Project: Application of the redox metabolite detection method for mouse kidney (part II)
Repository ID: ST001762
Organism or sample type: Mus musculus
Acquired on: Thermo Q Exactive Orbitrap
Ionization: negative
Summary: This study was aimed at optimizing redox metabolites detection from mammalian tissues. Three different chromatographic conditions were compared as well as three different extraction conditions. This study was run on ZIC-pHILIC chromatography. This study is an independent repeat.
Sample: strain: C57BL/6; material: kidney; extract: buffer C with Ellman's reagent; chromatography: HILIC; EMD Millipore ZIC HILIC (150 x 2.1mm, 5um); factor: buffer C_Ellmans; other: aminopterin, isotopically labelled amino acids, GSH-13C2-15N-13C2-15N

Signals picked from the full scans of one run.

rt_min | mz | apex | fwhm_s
9.68 | 391.084 | 1.6e5 | 13
9.68 | 412.063 | 1.4e5 | 10
9.68 | 254.034 | 1.3e5 | 10
9.68 | 483.147 | 1.3e5 | 10
9.68 | 313.057 | 1.2e5 | 10
9.68 | 291.083 | 9.2e4 | 9
9.68 | 415.147 | 8.9e4 | 7
9.68 | 243.027 | 7.5e4 | 4
9.70 | 335.075 | 1.3e5 | 12
9.70 | 369.004 | 9.0e4 | 10
9.70 | 383.084 | 9.3e5 | 11
9.70 | 560.082 | 8.1e5 | 10
9.70 | 338.073 | 6.6e5 | 12
9.70 | 112.988 | 2.7e5 | 6
9.70 | 546.128 | 2.5e5 | 10
9.70 | 627.124 | 2.4e5 | 10
9.70 | 322.134 | 1.5e5 | 13
9.70 | 424.034 | 9.4e4 | 4
9.70 | 295.885 | 8.7e4 | 6
9.70 | 326.041 | 8.5e4 | 10
9.70 | 256.939 | 7.9e4 | 10
9.73 | 104.035 | 8.4e5 | 16
9.73 | 341.975 | 3.9e5 | 12
9.73 | 451.087 | 3.7e5 | 9
9.73 | 152.060 | 3.4e5 | 16
9.73 | 361.102 | 2.4e5 | 9
9.73 | 319.078 | 2.3e5 | 22
9.73 | 183.971 | 2.3e5 | 15
9.73 | 247.093 | 2.2e5 | 12
9.73 | 522.170 | 1.9e5 | 8
9.73 | 103.999 | 1.9e5 | 28
9.73 | 294.083 | 1.6e5 | 12
9.73 | 206.031 | 1.2e5 | 31
9.73 | 169.031 | 1.2e5 | 16
9.73 | 313.974 | 1.1e5 | 10
9.73 | 240.045 | 9.8e4 | 6
9.73 | 279.030 | 9.2e4 | 3
9.73 | 301.966 | 9.0e4 | 9
9.73 | 536.186 | 7.9e4 | 7
9.75 | 75.009 | 9.5e5 | 16
9.75 | 429.105 | 7.9e5 | 10
9.75 | 89.024 | 6.5e5 | 156
9.75 | 423.030 | 5.2e5 | 14
9.75 | 525.037 | 2.9e5 | 14
9.75 | 103.059 | 2.0e5 | 12
9.75 | 215.046 | 1.4e5 | 13
9.75 | 224.023 | 1.4e5 | 13
9.75 | 193.035 | 1.4e5 | 7
9.75 | 612.173 | 1.3e5 | 7
9.75 | 292.067 | 1.1e5 | 12
9.75 | 136.033 | 8.8e4 | 18
9.75 | 336.999 | 8.8e4 | 4
9.75 | 399.059 | 8.6e4 | 7
9.75 | 547.131 | 8.1e4 | 7
9.77 | 236.030 | 5.2e5 | 13
9.78 | 301.065 | 4.0e5 | 10
9.78 | 260.089 | 3.8e5 | 11
9.78 | 718.114 | 1.7e5 | 12
9.78 | 279.537 | 1.6e5 | 7
9.78 | 156.030 | 1.5e5 | 13
9.78 | 351.094 | 1.2e5 | 5
9.78 | 304.115 | 1.1e5 | 9
9.78 | 328.015 | 1.1e5 | 4
9.78 | 103.040 | 1.0e5 | 6
9.78 | 318.023 | 9.2e4 | 12
9.78 | 335.003 | 9.0e4 | 9
9.80 | 329.112 | 4.4e5 | 9
9.80 | 320.692 | 5.0e5 | 14
9.80 | 369.069 | 2.3e5 | 11
9.80 | 132.024 | 1.9e5 | 9
9.80 | 406.076 | 1.7e5 | 11
9.80 | 140.012 | 1.2e5 | 13
9.80 | 306.066 | 1.2e5 | 13
9.80 | 580.048 | 8.6e4 | 9
9.80 | 166.023 | 8.5e4 | 13
9.80 | 242.078 | 8.2e4 | 6
9.80 | 227.071 | 7.2e4 | 10
9.82 | 397.115 | 6.8e5 | 9
9.83 | 116.047 | 7.2e5 | 16
9.83 | 116.928 | 6.7e5 | 15
9.83 | 161.046 | 3.7e5 | 19
9.83 | 214.060 | 3.2e5 | 6
9.83 | 207.956 | 2.5e5 | 16
9.83 | 390.548 | 2.1e5 | 3
9.83 | 297.912 | 2.0e5 | 4
9.83 | 324.057 | 2.0e5 | 8
9.83 | 168.043 | 1.9e5 | 13
9.83 | 318.060 | 1.9e5 | 10
9.83 | 218.067 | 1.8e5 | 18
9.83 | 283.105 | 1.6e5 | 10
9.83 | 435.078 | 1.6e5 | 13
9.83 | 347.086 | 1.5e5 | 7
9.83 | 492.025 | 1.5e5 | 13
9.83 | 133.014 | 1.4e5 | 9
9.83 | 199.991 | 1.4e5 | 15
9.83 | 133.087 | 1.3e5 | 135
9.83 | 231.955 | 1.3e5 | 6
9.83 | 162.041 | 1.2e5 | 45
9.83 | 127.999 | 1.2e5 | 48
9.83 | 98.025 | 1.1e5 | 27
9.83 | 197.057 | 1.0e5 | 9
9.83 | 435.544 | 1.0e5 | 12
9.83 | 118.041 | 9.8e4 | 6
9.83 | 194.013 | 9.3e4 | 6
9.83 | 185.082 | 7.9e4 | 9
9.85 | 117.019 | 9.2e5 | 9
9.85 | 88.040 | 6.7e5 | 15
9.85 | 152.989 | 5.8e5 | 77
9.85 | 160.062 | 5.8e5 | 15
9.85 | 205.960 | 5.8e5 | 17
9.85 | 278.528 | 5.6e5 | 10
9.85 | 213.982 | 4.6e5 | 39
9.85 | 315.096 | 3.8e5 | 9
9.85 | 152.012 | 3.6e5 | 15
9.85 | 114.020 | 3.5e5 | 15
9.85 | 137.041 | 3.4e5 | 13
9.85 | 963.092 | 3.2e5 | 12
9.85 | 686.125 | 3.1e5 | 9
9.85 | 321.024 | 2.7e5 | 7
9.85 | 381.981 | 2.5e5 | 23
9.85 | 343.091 | 2.2e5 | 11
9.85 | 257.125 | 2.1e5 | 15
9.85 | 131.083 | 2.0e5 | 16
9.85 | 299.113 | 1.7e5 | 4
9.85 | 269.089 | 1.6e5 | 11
9.85 | 144.976 | 1.6e5 | 48
9.85 | 280.036 | 1.6e5 | 6
9.85 | 169.992 | 1.4e5 | 42
9.85 | 116.960 | 1.4e5 | 64
9.85 | 365.556 | 1.2e5 | 4
9.85 | 267.072 | 1.2e5 | 4
9.85 | 307.065 | 1.2e5 | 10
9.85 | 327.681 | 1.1e5 | 10
9.85 | 227.961 | 1.1e5 | 19
9.85 | 498.043 | 1.0e5 | 13
9.85 | 572.573 | 9.6e4 | 10
9.85 | 569.129 | 9.4e4 | 9
9.85 | 428.950 | 9.0e4 | 5
9.85 | 286.050 | 7.1e4 | 4
9.85 | 306.048 | 7.1e4 | 9
9.87 | 337.078 | 1.2e5 | 9
9.87 | 122.985 | 7.1e5 | 12
9.87 | 287.050 | 2.9e5 | 10
9.87 | 129.092 | 2.8e5 | 571
9.87 | 167.035 | 1.7e5 | 15
9.87 | 133.027 | 1.7e5 | 15
9.87 | 187.988 | 1.5e5 | 12
9.87 | 116.983 | 1.5e5 | 26
9.87 | 392.528 | 1.1e5 | 10
9.87 | 427.126 | 8.5e4 | 7
9.87 | 239.060 | 8.1e4 | 21
9.87 | 252.021 | 8.0e4 | 12
9.87 | 380.048 | 7.8e4 | 35
9.87 | 459.044 | 7.8e4 | 6
9.87 | 275.041 | 7.3e4 | 13
9.87 | 169.986 | 7.3e4 | 6
9.87 | 118.051 | 7.2e4 | 6
9.87 | 391.050 | 7.1e4 | 3
9.89 | 331.126 | 7.6e4 | 14
9.90 | 354.073 | 7.5e5 | 10
9.90 | 134.047 | 7.5e5 | 21
9.90 | 318.096 | 7.1e5 | 3
9.90 | 359.043 | 5.6e5 | 3
9.90 | 274.950 | 4.8e5 | 6
9.90 | 257.982 | 3.7e5 | 3
9.90 | 369.057 | 3.6e5 | 3
9.90 | 393.048 | 3.4e5 | 3
9.90 | 174.088 | 3.1e5 | 14
9.90 | 308.062 | 2.6e5 | 13
9.90 | 229.028 | 2.6e5 | 14
9.90 | 316.991 | 2.4e5 | 4
9.90 | 374.042 | 2.3e5 | 3
9.90 | 397.130 | 2.1e5 | 11
9.90 | 300.040 | 2.0e5 | 3
9.90 | 95.962 | 1.8e5 | 10
9.90 | 129.056 | 1.8e5 | 170
9.90 | 320.988 | 1.8e5 | 6
9.90 | 229.959 | 1.6e5 | 29
9.90 | 131.035 | 1.5e5 | 71
9.90 | 540.053 | 1.5e5 | 4
9.90 | 226.049 | 1.3e5 | 3
9.90 | 169.062 | 1.3e5 | 14
9.90 | 286.060 | 1.2e5 | 3
9.90 | 108.004 | 1.2e5 | 23
9.90 | 247.039 | 1.1e5 | 9
9.90 | 358.046 | 1.1e5 | 4
9.90 | 248.518 | 1.1e5 | 8
9.90 | 570.998 | 1.0e5 | 3
9.90 | 493.024 | 1.0e5 | 4
9.90 | 254.026 | 9.5e4 | 6
9.90 | 288.976 | 9.3e4 | 16
9.90 | 256.939 | 9.0e4 | 4
9.90 | 254.034 | 9.0e4 | 3
9.90 | 256.095 | 9.0e4 | 3
9.90 | 306.985 | 8.9e4 | 3
9.90 | 169.087 | 8.7e4 | 12
9.90 | 330.044 | 7.9e4 | 3
9.90 | 302.052 | 7.5e4 | 9
9.90 | 307.073 | 7.5e4 | 6
9.90 | 248.109 | 7.3e4 | 3
